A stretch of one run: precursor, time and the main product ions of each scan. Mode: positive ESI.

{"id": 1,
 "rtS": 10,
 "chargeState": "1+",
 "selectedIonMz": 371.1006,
 "x": [92.113, 92.120, 143.038, 156.985, 191.774, 192.177, 262.751, 307.687, 317.783, 341.298, 341.413, 343.186, 348.927, 355.069],
 "int": [9, 14, 12, 6, 11, 11, 11, 9, 6, 7, 33, 11, 7, 100]}

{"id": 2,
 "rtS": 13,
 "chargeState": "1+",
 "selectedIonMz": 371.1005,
 "x": [92.100, 92.126, 143.045, 191.782, 192.171, 192.190, 192.231, 262.753, 307.703, 317.821, 341.352, 341.398, 343.189, 355.069],
 "int": [6, 16, 11, 11, 9, 13, 7, 10, 9, 8, 11, 31, 9, 100]}

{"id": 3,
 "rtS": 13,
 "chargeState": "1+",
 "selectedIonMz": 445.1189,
 "x": [143.035, 191.768, 192.159, 192.175, 192.214, 192.233, 262.757, 282.324, 317.787, 341.417, 343.194, 353.210, 359.031, 429.088],
 "int": [13, 11, 12, 13, 8, 10, 13, 7, 8, 39, 12, 9, 8, 100]}

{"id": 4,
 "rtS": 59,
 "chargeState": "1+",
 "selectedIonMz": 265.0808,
 "x": [70.921, 92.098, 92.116, 92.124, 143.032, 149.992, 152.022, 192.156, 192.179, 192.196, 192.231, 247.044, 248.064, 262.754],
 "int": [4, 3, 7, 8, 5, 11, 100, 3, 5, 5, 7, 9, 4, 6]}

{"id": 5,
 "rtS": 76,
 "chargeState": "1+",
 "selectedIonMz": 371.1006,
 "x": [92.088, 92.092, 92.112, 92.118, 143.031, 192.156, 192.177, 192.214, 196.868, 262.759, 341.335, 341.370, 343.193, 355.069],
 "int": [6, 7, 14, 12, 10, 7, 8, 8, 13, 8, 31, 8, 11, 100]}

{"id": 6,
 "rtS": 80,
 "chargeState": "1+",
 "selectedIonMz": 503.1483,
 "x": [128.888, 143.035, 182.081, 191.768, 262.749, 281.052, 299.061, 304.065, 322.076, 341.346, 343.183, 415.039, 467.110, 474.942],
 "int": [10, 14, 15, 15, 12, 18, 17, 12, 100, 45, 15, 10, 29, 10]}

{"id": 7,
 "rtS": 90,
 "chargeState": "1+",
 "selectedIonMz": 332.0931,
 "x": [92.127, 143.034, 156.047, 156.982, 191.769, 192.217, 195.061, 262.760, 296.067, 307.684, 314.080, 317.772, 317.932, 318.050],
 "int": [3, 5, 4, 4, 6, 3, 3, 4, 5, 4, 100, 5, 4, 3]}

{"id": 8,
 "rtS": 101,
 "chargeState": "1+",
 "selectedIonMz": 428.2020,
 "x": [128.824, 143.030, 169.133, 192.191, 192.212, 192.222, 192.243, 262.750, 307.669, 317.883, 318.021, 341.373, 343.179, 410.194],
 "int": [8, 12, 100, 11, 16, 10, 10, 13, 10, 8, 8, 49, 11, 13]}

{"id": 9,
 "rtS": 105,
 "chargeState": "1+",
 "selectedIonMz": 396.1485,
 "x": [143.032, 151.061, 192.197, 192.215, 220.096, 262.754, 283.103, 307.678, 317.848, 341.240, 341.341, 341.382, 343.190, 378.139],
 "int": [14, 58, 11, 12, 7, 14, 100, 11, 8, 8, 19, 35, 15, 94]}

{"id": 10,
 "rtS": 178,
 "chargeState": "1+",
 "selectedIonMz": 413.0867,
 "x": [128.831, 128.895, 143.044, 191.783, 237.055, 262.748, 307.705, 317.895, 318.061, 341.201, 341.313, 343.181, 348.941, 353.225],
 "int": [9, 5, 11, 11, 100, 11, 5, 5, 5, 5, 33, 9, 5, 5]}

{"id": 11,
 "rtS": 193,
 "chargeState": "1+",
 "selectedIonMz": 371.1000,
 "x": [128.828, 128.855, 128.897, 138.975, 143.022, 156.967, 262.749, 281.323, 341.263, 341.322, 341.375, 343.181, 348.916, 355.069],
 "int": [4, 5, 4, 4, 8, 4, 9, 4, 6, 5, 25, 7, 5, 100]}

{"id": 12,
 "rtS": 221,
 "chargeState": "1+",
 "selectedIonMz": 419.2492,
 "x": [128.827, 128.860, 128.893, 143.040, 191.089, 191.776, 192.095, 193.101, 210.128, 262.758, 341.343, 341.382, 343.194, 348.930],
 "int": [3, 3, 3, 3, 7, 3, 22, 11, 100, 2, 9, 3, 3, 2]}

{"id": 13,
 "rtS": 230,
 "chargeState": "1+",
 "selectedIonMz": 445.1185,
 "x": [128.832, 128.858, 128.900, 143.044, 191.782, 262.748, 341.020, 341.296, 341.349, 343.183, 348.934, 353.235, 359.026, 429.088],
 "int": [8, 9, 7, 13, 11, 9, 10, 8, 38, 13, 7, 7, 7, 100]}

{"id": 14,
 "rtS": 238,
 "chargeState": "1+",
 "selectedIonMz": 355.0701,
 "x": [143.044, 168.171, 170.965, 191.782, 237.122, 262.764, 266.998, 268.980, 285.009, 307.706, 318.140, 341.377, 343.200, 348.909],
 "int": [14, 10, 10, 14, 9, 16, 46, 17, 100, 11, 9, 45, 16, 9]}

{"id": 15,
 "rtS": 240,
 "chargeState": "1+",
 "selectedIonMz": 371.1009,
 "x": [128.825, 128.884, 143.039, 191.776, 195.112, 262.761, 317.985, 318.163, 341.261, 341.318, 341.366, 341.418, 343.197, 355.069],
 "int": [9, 8, 12, 10, 26, 12, 7, 6, 6, 7, 36, 7, 11, 100]}

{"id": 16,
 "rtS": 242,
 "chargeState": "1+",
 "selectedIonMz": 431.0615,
 "x": [143.033, 208.953, 242.994, 262.772, 303.017, 318.921, 320.918, 341.352, 343.014, 343.210, 369.062, 371.042, 395.042, 413.052],
 "int": [15, 14, 18, 13, 15, 27, 60, 41, 13, 13, 54, 26, 12, 100]}

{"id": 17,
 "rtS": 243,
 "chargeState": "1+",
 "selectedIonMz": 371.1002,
 "x": [128.840, 128.849, 143.035, 191.775, 195.112, 262.764, 318.024, 318.053, 325.148, 341.220, 341.326, 343.203, 353.249, 355.069],
 "int": [8, 9, 7, 8, 19, 8, 7, 6, 7, 6, 34, 11, 6, 100]}

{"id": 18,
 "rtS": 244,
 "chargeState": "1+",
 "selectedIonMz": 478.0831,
 "x": [128.836, 143.028, 149.059, 181.031, 262.764, 302.051, 318.050, 341.354, 343.205, 343.230, 467.137, 474.927],
 "int": [2, 2, 10, 3, 3, 100, 3, 11, 3, 2, 7, 3]}

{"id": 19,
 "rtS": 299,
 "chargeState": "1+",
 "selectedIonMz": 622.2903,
 "x": [192.226, 192.242, 262.753, 307.668, 317.966, 318.098, 341.294, 343.186, 348.907, 353.190, 429.232, 467.112, 474.896, 572.108],
 "int": [7, 8, 12, 10, 9, 9, 11, 11, 7, 11, 100, 28, 9, 31]}

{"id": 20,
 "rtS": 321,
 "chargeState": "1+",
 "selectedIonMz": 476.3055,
 "x": [143.036, 191.770, 192.180, 192.198, 192.238, 262.761, 307.686, 317.824, 341.374, 341.416, 343.196, 353.213, 459.279, 467.126],
 "int": [6, 6, 5, 6, 6, 5, 6, 6, 18, 8, 5, 4, 100, 12]}

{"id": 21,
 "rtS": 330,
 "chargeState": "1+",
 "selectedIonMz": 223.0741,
 "x": [53.898, 53.901, 53.913, 53.915, 53.921, 53.927, 53.933, 53.939, 53.951, 92.131, 143.039, 205.085, 205.122, 206.047],
 "int": [53, 36, 22, 24, 31, 26, 28, 23, 25, 24, 22, 100, 50, 44]}

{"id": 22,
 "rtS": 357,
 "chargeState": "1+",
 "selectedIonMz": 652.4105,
 "x": [191.771, 192.210, 192.224, 262.753, 307.684, 317.865, 317.919, 341.346, 343.187, 467.114, 474.905, 572.136, 591.354, 635.383],
 "int": [4, 4, 4, 4, 3, 3, 3, 16, 5, 10, 3, 10, 3, 100]}

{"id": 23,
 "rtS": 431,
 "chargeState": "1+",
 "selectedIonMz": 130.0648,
 "x": [53.894, 53.898, 53.901, 53.904, 53.908, 53.909, 53.913, 53.920, 53.922, 53.925, 53.930, 53.941, 53.953, 84.044],
 "int": [35, 25, 22, 25, 19, 23, 15, 19, 19, 17, 21, 19, 18, 100]}

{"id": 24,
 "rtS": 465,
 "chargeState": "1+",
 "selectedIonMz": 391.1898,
 "x": [143.028, 192.222, 192.243, 223.167, 262.761, 307.667, 317.977, 318.095, 341.395, 343.198, 344.188, 353.188, 373.163, 374.204],
 "int": [10, 5, 7, 5, 8, 7, 6, 5, 27, 8, 100, 6, 7, 5]}

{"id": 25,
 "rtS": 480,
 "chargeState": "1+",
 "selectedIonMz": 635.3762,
 "x": [173.061, 262.756, 317.953, 318.160, 329.183, 341.380, 343.191, 348.906, 353.187, 467.121, 474.893, 480.728, 531.589, 623.241],
 "int": [5, 5, 3, 3, 100, 5, 5, 3, 9, 11, 6, 12, 3, 3]}

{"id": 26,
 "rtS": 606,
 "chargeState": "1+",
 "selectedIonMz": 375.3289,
 "x": [123.117, 128.831, 137.132, 143.036, 191.771, 211.205, 262.753, 307.685, 313.237, 317.962, 318.075, 341.306, 341.418, 343.188],
 "int": [2, 2, 2, 4, 4, 22, 3, 3, 100, 2, 3, 3, 11, 4]}

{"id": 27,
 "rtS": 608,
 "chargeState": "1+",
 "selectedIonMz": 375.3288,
 "x": [95.085, 128.853, 137.132, 143.029, 211.205, 229.218, 262.756, 279.955, 307.666, 313.237, 317.915, 317.994, 343.191],
 "int": [2, 3, 3, 5, 20, 3, 4, 2, 3, 100, 2, 2, 5]}

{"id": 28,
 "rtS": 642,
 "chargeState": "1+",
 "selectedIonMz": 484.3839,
 "x": [128.827, 143.024, 192.233, 192.247, 262.755, 283.291, 318.076, 341.409, 343.193, 353.183, 400.967, 467.122, 467.356, 474.885],
 "int": [8, 11, 12, 11, 11, 6, 5, 9, 12, 6, 6, 25, 100, 12]}

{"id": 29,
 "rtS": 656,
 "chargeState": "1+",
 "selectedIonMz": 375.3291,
 "x": [92.126, 128.866, 128.877, 143.034, 156.981, 191.769, 211.206, 262.756, 307.683, 313.237, 318.110, 341.337, 343.191, 348.938],
 "int": [7, 6, 8, 11, 8, 14, 18, 9, 8, 100, 9, 8, 14, 7]}

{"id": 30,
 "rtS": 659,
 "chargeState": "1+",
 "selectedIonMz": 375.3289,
 "x": [128.831, 128.857, 143.034, 191.768, 211.205, 262.771, 307.678, 313.236, 317.997, 318.060, 341.373, 343.211, 348.938, 353.204],
 "int": [6, 9, 16, 15, 24, 9, 8, 100, 6, 7, 7, 13, 10, 8]}

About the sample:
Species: Homo sapiens
Acquired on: LTQ Orbitrap
Method: positive ionization, DDA, LTQ Orbitrap
Time: 0 min
Material: urine
Treatment: bilberry (Vaccinium myrtillus) supplement
Project: FBMN Bilberry Blueberry Intervention Human Trial Urine
